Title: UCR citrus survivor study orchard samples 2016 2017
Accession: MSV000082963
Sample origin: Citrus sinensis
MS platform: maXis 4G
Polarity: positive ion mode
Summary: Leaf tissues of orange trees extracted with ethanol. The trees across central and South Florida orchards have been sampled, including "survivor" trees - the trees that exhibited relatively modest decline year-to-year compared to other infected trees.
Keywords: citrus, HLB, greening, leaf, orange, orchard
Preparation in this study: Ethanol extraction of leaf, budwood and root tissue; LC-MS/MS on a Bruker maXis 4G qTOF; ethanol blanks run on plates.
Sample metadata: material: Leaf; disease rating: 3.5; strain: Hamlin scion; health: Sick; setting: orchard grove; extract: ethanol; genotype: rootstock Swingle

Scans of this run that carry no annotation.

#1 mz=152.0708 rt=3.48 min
- > 20 %: 120.044, 152.072
- 5–20 %: 89.060, 92.049, 109.084, 133.976, 134.060

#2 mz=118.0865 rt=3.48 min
- > 20 %: 118.086
- 5–20 %: 116.976, 118.124

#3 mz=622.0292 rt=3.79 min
- > 20 %: 622.025
- 5–20 %: 93.071, 158.074, 163.045, 193.049, 207.062, 231.051, 243.942, 289.944, 299.111, 300.170, 365.109, 415.969, 455.985, 509.676, 515.865, 540.009, 619.248

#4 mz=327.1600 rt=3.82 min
- > 20 %: 239.071, 285.110, 297.113, 327.163
- 5–20 %: 81.059, 135.116, 185.057, 188.958, 201.020, 228.088, 229.045, 243.101, 255.060, 259.101, 261.033, 271.096, 293.128, 298.103

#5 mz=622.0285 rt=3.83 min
- > 20 %: 622.029
- 5–20 %: 189.046, 244.923, 267.119, 285.021, 287.981, 289.939, 297.073, 395.080, 399.150, 464.714, 471.562, 477.996, 481.113, 519.132, 540.006, 558.022, 575.564

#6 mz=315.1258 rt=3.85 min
- > 20 %: 149.060
- 5–20 %: 105.028, 120.081, 129.094, 169.081, 172.940, 185.114, 203.033, 205.000, 207.056, 234.944, 251.072, 271.094, 272.850, 290.085, 298.138, 304.117, 306.907

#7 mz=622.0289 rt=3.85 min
- > 20 %: 622.029
- 5–20 %: 136.089, 250.911, 331.952, 335.947, 355.073, 369.121, 393.074, 408.091, 450.134, 475.994, 478.000, 489.216, 516.803, 540.005, 558.035, 620.207
- ≤ 5 %: 208.074

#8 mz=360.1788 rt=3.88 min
- > 20 %: 101.074, 163.075, 175.078, 181.021, 192.971, 219.016, 247.094, 258.089, 281.225, 301.069, 302.081, 314.042, 329.069, 330.066, 332.118, 332.172, 344.094
- 5–20 %: 175.112

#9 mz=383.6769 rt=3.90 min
- > 20 %: 383.677
- 5–20 %: 360.676, 369.173, 374.671
- ≤ 5 %: 190.801, 251.081, 271.097, 293.100, 304.133, 313.142, 340.153, 361.676, 362.174, 368.667, 369.663, 371.130, 375.177, 375.672

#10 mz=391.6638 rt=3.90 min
- > 20 %: 376.656, 382.664, 383.662, 391.663
- 5–20 %: 195.049, 203.053, 207.129, 272.130, 276.811, 321.120, 327.999, 335.160, 344.036, 349.141, 352.228, 360.001, 368.007, 381.662

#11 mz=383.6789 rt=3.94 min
- > 20 %: 130.068, 383.679
- 5–20 %: 161.067, 172.014, 193.051, 214.991, 226.098, 255.102, 280.074, 313.145, 317.992, 332.041, 346.149, 365.241, 368.657, 375.180, 375.660, 381.092

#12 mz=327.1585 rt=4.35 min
- > 20 %: 81.039, 121.099, 152.037, 215.071, 225.090, 239.072, 240.074, 241.050, 243.068, 255.026, 255.066, 257.111, 269.078, 271.103, 275.277, 285.118, 297.111, 298.108
